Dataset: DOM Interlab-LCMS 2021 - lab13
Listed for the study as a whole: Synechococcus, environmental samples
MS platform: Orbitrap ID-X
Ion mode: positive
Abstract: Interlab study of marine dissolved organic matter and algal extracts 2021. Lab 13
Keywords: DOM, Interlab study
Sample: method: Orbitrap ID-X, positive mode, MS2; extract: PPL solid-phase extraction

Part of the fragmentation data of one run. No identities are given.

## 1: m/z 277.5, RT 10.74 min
m/z|Rel. Int.
95.1|80
95.2|20
107.2|22
119.2|20
123.2|24
133.2|21
163.2|24
173.5|22
203.3|49
217.3|36
217.4|22
235.4|22
237.2|8
245.4|31
259.4|27
277.4|59
277.5|100

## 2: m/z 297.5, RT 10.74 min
m/z|Rel. Int.
81.2|45
95.2|47
111.2|90
115.2|44
129.2|53
139.2|38
143.2|41
145.2|51
159.3|49
187.3|100
197.4|62
215.3|67
219.4|78
233.3|46
247.4|54
265.4|39

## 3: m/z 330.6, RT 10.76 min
m/z|Rel. Int.
99.1|7
109.2|12
111.2|19
125.2|13
149.2|12
151.3|13
201.3|14
203.3|12
227.4|13
235.4|38
245.4|24
253.4|11
263.4|100
264.4|12
271.4|15
281.5|81
330.6|15

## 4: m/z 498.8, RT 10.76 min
m/z|Rel. Int.
89.1|41
95.2|32
121.2|37
123.2|42
133.2|30
177.3|31
275.3|81
283.5|68
290.4|79
371.6|36
399.6|36
407.5|35
417.6|36
421.6|32
431.6|39
431.6|87
431.7|26
445.7|28
449.6|62
449.7|100
450.6|37
450.7|32
463.7|29
463.7|71
463.7|36
481.7|48
498.7|74
498.9|33

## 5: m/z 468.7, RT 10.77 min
m/z|Rel. Int.
165.3|39
173.5|42
181.3|32
245.4|31
270.5|61
301.4|37
343.5|43
361.5|60
389.5|51
389.6|38
403.6|43
403.6|66
421.6|100
421.6|71
422.6|33
435.6|45
435.7|48
453.7|46
453.7|25

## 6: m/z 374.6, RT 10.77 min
m/z|Rel. Int.
81.2|27
95.2|48
121.2|26
247.4|100
261.4|39
275.4|26
279.5|54
289.5|74
293.5|70
297.4|33
307.5|28
307.5|89
315.5|27
325.5|45
325.5|74
343.5|33

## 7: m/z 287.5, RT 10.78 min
m/z|Rel. Int.
81.2|8
93.2|8
97.2|19
113.2|11
115.2|3
125.2|11
135.3|13
153.3|68
159.3|10
163.3|9
177.3|26
187.3|14
195.3|10
205.3|45
223.4|65
241.4|100
255.4|9

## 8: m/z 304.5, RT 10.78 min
m/z|Rel. Int.
97.2|6
113.2|8
125.2|7
135.3|5
153.3|40
159.3|6
163.3|5
177.3|16
187.3|8
195.3|7
205.3|30
223.4|59
241.4|100
242.4|5
255.4|47
304.6|5

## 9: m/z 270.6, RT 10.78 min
m/z|Rel. Int.
57.1|82
62.1|100
71.2|42
81.2|5
85.2|25
111.2|5
121.2|5
163.3|4
173.5|17
191.3|6
213.3|7
222.4|7
237.4|14
240.4|14
241.4|4
254.5|5

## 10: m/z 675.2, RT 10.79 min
m/z|Rel. Int.
87.1|3
99.2|4
101.2|3
115.2|13
117.2|100
118.2|7
173.5|10
173.5|7
175.3|58
176.3|5
233.4|32
234.4|4
272.6|4
291.5|9
316.6|4
349.6|4
407.7|3
425.7|3
640.9|2
658.1|18
659.1|9
675.0|3
675.0|2
675.1|3
675.2|32

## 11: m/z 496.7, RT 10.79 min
m/z|Rel. Int.
95.2|8
273.3|76
274.3|10
288.4|99
289.4|16
369.5|10
383.6|7
387.6|10
397.6|9
397.6|8
401.6|8
405.5|37
406.5|14
415.6|11
419.6|7
429.6|17
429.7|10
433.7|8
447.6|27
447.7|9
448.6|8
455.7|10
461.7|17
461.7|18
479.7|21
479.7|9
496.7|100
496.7|11

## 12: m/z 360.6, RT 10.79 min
m/z|Rel. Int.
109.2|5
125.2|5
149.2|6
173.5|4
233.4|7
243.4|4
251.4|6
261.4|100
262.4|14
279.4|15
279.5|5
293.5|54
294.5|9
311.5|5
325.5|8
329.5|5
360.7|3

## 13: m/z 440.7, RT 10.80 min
m/z|Rel. Int.
135.2|16
173.5|40
259.4|27
273.4|24
287.4|29
301.4|24
315.5|44
333.5|36
343.5|28
347.5|48
361.5|45
365.6|31
375.6|50
393.6|100
401.6|38
407.6|41
425.6|40

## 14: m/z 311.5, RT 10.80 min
m/z|Rel. Int.
91.1|51
95.2|18
109.2|40
109.2|25
121.2|21
123.2|17
149.3|20
151.2|24
173.3|17
193.3|100
209.3|31
219.4|31
261.4|72
279.4|19
311.5|23
311.5|28

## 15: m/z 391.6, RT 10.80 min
m/z|Rel. Int.
123.2|11
137.2|54
143.2|20
149.2|100
151.2|36
165.3|20
167.2|11
169.3|18
173.5|28
187.3|37
201.3|29
215.3|32
299.5|19
331.5|21
341.5|18
343.5|18
375.6|35
391.6|44
391.6|68

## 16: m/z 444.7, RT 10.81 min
m/z|Rel. Int.
95.2|23
109.2|21
169.3|22
173.5|38
201.3|33
270.5|46
317.5|30
345.5|24
363.5|21
377.5|19
377.6|32
395.6|22
395.6|35
403.6|19
413.6|20
427.6|27
444.7|27
444.8|100

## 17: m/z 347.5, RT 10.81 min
m/z|Rel. Int.
81.2|22
95.2|21
145.2|26
171.3|22
199.3|24
211.4|23
227.4|26
255.4|23
255.4|31
269.4|29
287.4|41
315.5|37
329.5|23
331.5|25
347.5|100
347.6|42
347.7|19

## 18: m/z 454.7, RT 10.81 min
m/z|Rel. Int.
73.1|39
129.2|49
163.2|28
187.3|52
239.4|43
285.4|33
327.5|38
345.5|45
355.5|29
359.5|42
373.5|42
377.6|45
387.6|62
387.6|29
405.6|100
419.6|73
419.7|41
437.7|66
437.7|23

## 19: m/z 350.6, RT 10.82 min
m/z|Rel. Int.
173.3|14
173.5|15
213.3|21
215.4|32
255.4|15
259.4|14
269.5|16
273.4|17
273.5|13
287.5|16
297.5|38
315.5|100
316.5|17
319.5|13
333.5|43
350.6|35

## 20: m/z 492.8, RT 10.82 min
m/z|Rel. Int.
85.1|5
95.2|6
102.2|5
113.1|6
155.2|8
173.2|7
284.6|52
285.6|10
302.6|58
303.6|12
326.6|13
344.7|8
367.7|10
397.6|6
415.6|5
425.6|5
438.8|6
443.6|7
443.6|9
456.8|7
457.7|12
457.7|6
461.7|5
474.8|11
475.7|13
475.7|5
492.7|8
492.8|100

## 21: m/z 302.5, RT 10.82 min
m/z|Rel. Int.
57.1|11
67.1|9
81.2|13
95.2|22
97.2|18
109.2|15
111.2|29
123.2|19
133.2|11
135.3|22
189.4|100
207.4|30
235.4|18
253.4|94
267.5|10
302.6|10

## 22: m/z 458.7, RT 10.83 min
m/z|Rel. Int.
95.2|9
99.1|9
109.2|10
109.2|14
121.2|10
123.2|9
133.2|9
173.3|12
173.5|15
215.3|40
270.5|49
349.5|10
391.6|10
409.6|19
409.6|11
417.6|9
423.7|9
441.7|10
458.7|12
458.7|10
458.8|45
458.8|100

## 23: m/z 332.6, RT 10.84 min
m/z|Rel. Int.
74.1|14
81.2|19
95.2|19
109.2|19
119.2|9
121.2|16
122.2|40
135.3|16
173.5|9
201.4|39
219.4|42
237.4|14
241.4|10
251.4|43
273.4|15
332.6|100

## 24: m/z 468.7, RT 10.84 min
m/z|Rel. Int.
173.5|27
299.5|26
341.5|46
345.5|24
359.5|39
369.5|29
373.5|25
373.6|47
387.6|43
391.6|27
391.6|26
401.6|63
419.6|58
419.6|100
427.6|29
433.7|58
433.7|20
451.6|27
451.7|65

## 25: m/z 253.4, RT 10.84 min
m/z|Rel. Int.
67.1|10
71.1|10
81.2|19
93.2|13
95.2|16
107.2|9
109.2|9
121.2|9
123.2|12
123.2|11
133.2|15
175.3|9
211.4|9
221.4|11
225.4|19
253.4|100

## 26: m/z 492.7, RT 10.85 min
m/z|Rel. Int.
95.2|12
123.2|9
184.3|8
284.6|46
302.6|57
326.6|14
365.5|9
367.7|11
383.6|10
397.6|10
401.6|9
415.6|12
425.6|12
425.7|9
443.6|21
443.7|10
456.8|12
457.7|20
457.7|14
461.7|9
474.8|11
475.7|26
475.7|14
476.7|9
492.7|9
492.7|11
492.8|8
492.8|100

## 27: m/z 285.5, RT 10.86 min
m/z|Rel. Int.
81.2|17
93.2|15
95.2|17
107.2|11
109.2|11
119.2|15
133.2|15
175.3|13
189.4|13
203.3|11
221.4|29
225.4|16
249.4|54
253.4|100
267.5|16
285.5|43

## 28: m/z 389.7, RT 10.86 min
m/z|Rel. Int.
69.1|57
81.2|36
83.2|37
95.2|48
97.2|26
109.2|31
121.2|23
133.2|26
135.3|23
137.2|28
245.5|26
327.6|100
357.5|28
373.6|27
389.6|72
389.6|46
389.7|19

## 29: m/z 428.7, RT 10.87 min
m/z|Rel. Int.
173.5|14
185.3|22
259.4|10
270.5|57
287.4|11
301.4|10
319.5|17
331.5|20
347.5|15
351.5|11
361.5|14
379.6|24
387.6|10
393.6|10
411.6|12
428.6|13
428.8|100

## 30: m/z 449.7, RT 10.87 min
m/z|Rel. Int.
95.2|15
107.2|14
133.2|16
149.2|15
173.5|20
311.5|16
355.5|19
357.5|19
399.6|15
401.6|15
401.6|30
409.6|29
415.6|22
417.6|28
431.7|14
432.7|14
433.6|23
433.7|34
449.6|15
449.7|100
449.7|53

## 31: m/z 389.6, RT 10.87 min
m/z|Rel. Int.
69.1|46
81.2|29
83.2|33
95.2|41
109.2|36
119.2|21
121.2|28
133.2|25
137.2|23
245.5|25
263.5|20
327.6|100
329.5|23
357.5|29
389.6|69
389.6|41
389.7|23

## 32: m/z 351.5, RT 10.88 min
m/z|Rel. Int.
83.1|80
119.2|22
149.2|23
167.2|53
173.5|36
181.3|31
219.3|50
231.4|23
237.3|22
251.4|100
273.4|30
291.4|22
301.4|40
319.5|29
351.5|93
351.6|45

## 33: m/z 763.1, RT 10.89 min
m/z|Rel. Int.
109.2|10
119.2|9
133.2|10
137.2|10
146.9|10
163.3|9
173.5|12
175.3|10
183.3|9
189.3|9
316.6|26
317.6|10
437.7|16
447.7|10
455.7|38
465.7|33
466.7|14
473.7|30
483.7|96
484.7|38
499.7|9
501.7|100
502.7|38
728.1|18
729.1|9
746.1|25
747.1|13
763.1|31

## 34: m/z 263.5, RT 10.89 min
m/z|Rel. Int.
57.1|41
71.2|36
89.1|100
107.2|6
130.2|3
133.2|13
151.2|49
203.3|2
263.4|3
263.5|3

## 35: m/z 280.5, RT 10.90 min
m/z|Rel. Int.
57.1|24
71.2|24
89.1|74
107.2|4
133.2|12
151.2|100
161.3|2
165.3|4
189.3|3
207.3|6
221.4|3
239.4|8
249.4|12
263.5|7
280.4|6
280.4|5

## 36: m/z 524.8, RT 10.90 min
m/z|Rel. Int.
109.2|12
119.2|9
123.2|11
149.2|9
165.3|10
191.3|9
195.3|9
271.4|9
327.6|9
397.6|11
415.6|14
429.7|13
443.6|9
443.6|11
447.6|10
457.7|15
471.7|9
471.7|14
475.7|28
475.7|33
475.7|9
489.7|13
489.7|27
489.8|16
490.7|10
507.8|24
508.8|11
524.9|100

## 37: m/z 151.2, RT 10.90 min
m/z|Rel. Int.
67.1|11
78.1|24
78.1|6
79.1|8
81.2|11
87.1|46
89.1|100
89.6|35
93.9|5
95.2|13
96.1|9
98.6|55
100.1|5
101.9|5
105.1|6
105.2|8
109.2|5
110.1|23
110.2|5
114.1|48
121.6|5
123.2|15
128.1|10
130.2|6
132.1|8
151.2|14
151.2|6
151.3|25

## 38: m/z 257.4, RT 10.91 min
m/z|Rel. Int.
81.2|16
83.2|7
95.2|23
105.2|10
119.2|13
123.2|11
133.2|12
135.3|7
137.3|9
147.3|9
161.3|52
171.3|17
179.3|35
189.3|26
207.3|23
243.4|100

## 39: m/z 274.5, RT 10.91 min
m/z|Rel. Int.
81.2|7
95.2|13
119.2|7
123.2|7
137.3|7
147.3|7
161.3|39
171.3|9
179.3|35
189.3|21
207.3|48
225.4|34
239.4|28
243.4|100
257.4|11
274.5|13

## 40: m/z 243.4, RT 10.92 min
m/z|Rel. Int.
55.1|7
81.2|34
93.2|14
95.2|50
105.2|18
119.2|28
123.2|25
133.2|24
135.3|13
137.3|17
161.3|100
171.3|30
179.3|60
189.3|41
207.3|21
225.4|35
243.4|99

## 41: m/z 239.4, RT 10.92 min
m/z|Rel. Int.
55.1|5
57.1|34
69.1|4
81.2|24
85.1|26
93.2|21
95.2|28
101.1|6
119.2|23
123.2|37
147.3|23
161.3|29
165.3|47
179.3|57
189.3|32
193.4|29
207.3|100
221.4|26
239.4|54

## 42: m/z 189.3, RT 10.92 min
m/z|Rel. Int.
55.1|5
65.0|3
81.0|3
81.2|8
91.1|8
105.2|10
107.0|6
111.9|3
119.2|13
129.2|5
133.2|9
145.2|6
147.2|7
149.2|5
161.3|6
161.3|7
171.3|21
173.5|6
173.5|6
189.3|10
189.3|100
189.4|9

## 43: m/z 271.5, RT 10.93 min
m/z|Rel. Int.
57.1|47
81.2|21
85.1|37
93.2|31
95.2|29
133.2|23
137.2|19
141.2|19
175.3|39
193.4|100
221.4|95
239.4|20
240.4|40
253.4|18
271.4|22
271.6|25

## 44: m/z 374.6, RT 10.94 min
m/z|Rel. Int.
95.2|12
107.2|9
111.2|11
115.2|9
153.2|9
167.3|8
187.3|21
211.4|11
229.4|34
247.4|100
248.4|16
257.4|17
261.4|21
275.4|31
293.5|39
307.5|25
325.5|25

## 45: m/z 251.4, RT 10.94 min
m/z|Rel. Int.
59.1|3
67.1|3
81.2|3
93.2|3
95.2|4
107.2|3
119.2|5
121.2|3
131.2|11
133.2|3
145.2|18
158.3|3
173.3|57
191.3|15
219.4|100
251.4|4

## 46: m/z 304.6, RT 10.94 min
m/z|Rel. Int.
58.1|14
91.1|42
212.4|27
213.5|1
304.6|100

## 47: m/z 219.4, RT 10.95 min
m/z|Rel. Int.
67.1|7
78.9|3
91.1|7
105.2|11
107.9|2
115.1|4
119.2|16
121.2|8
131.2|34
138.1|6
145.2|42
158.3|12
159.3|14
173.3|99
176.3|12
177.3|8
191.3|20
219.3|11
219.4|100
219.4|9

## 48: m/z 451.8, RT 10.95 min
m/z|Rel. Int.
268.5|100
269.5|15
403.6|2
417.6|2
435.6|2
451.8|18

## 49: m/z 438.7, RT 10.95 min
m/z|Rel. Int.
121.2|12
271.5|100
272.5|13
283.4|11
301.4|12
329.5|11
329.5|15
343.5|16
347.5|11
361.6|14
371.6|18
389.5|17
389.6|37
403.6|28
421.6|13
421.6|26
438.7|10

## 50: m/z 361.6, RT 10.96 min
m/z|Rel. Int.
71.1|35
97.2|45
121.2|49
133.2|52
135.3|31
153.2|54
173.5|31
205.3|36
237.5|79
255.5|37
273.4|38
285.4|87
321.5|40
329.5|62
361.5|31
361.6|100

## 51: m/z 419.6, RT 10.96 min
m/z|Rel. Int.
95.2|17
107.2|16
119.2|14
149.2|15
253.4|14
327.5|15
341.5|21
343.5|15
353.5|15
359.5|24
371.6|16
385.6|24
387.6|33
401.6|15
403.6|26
419.6|26
419.6|100
419.7|42
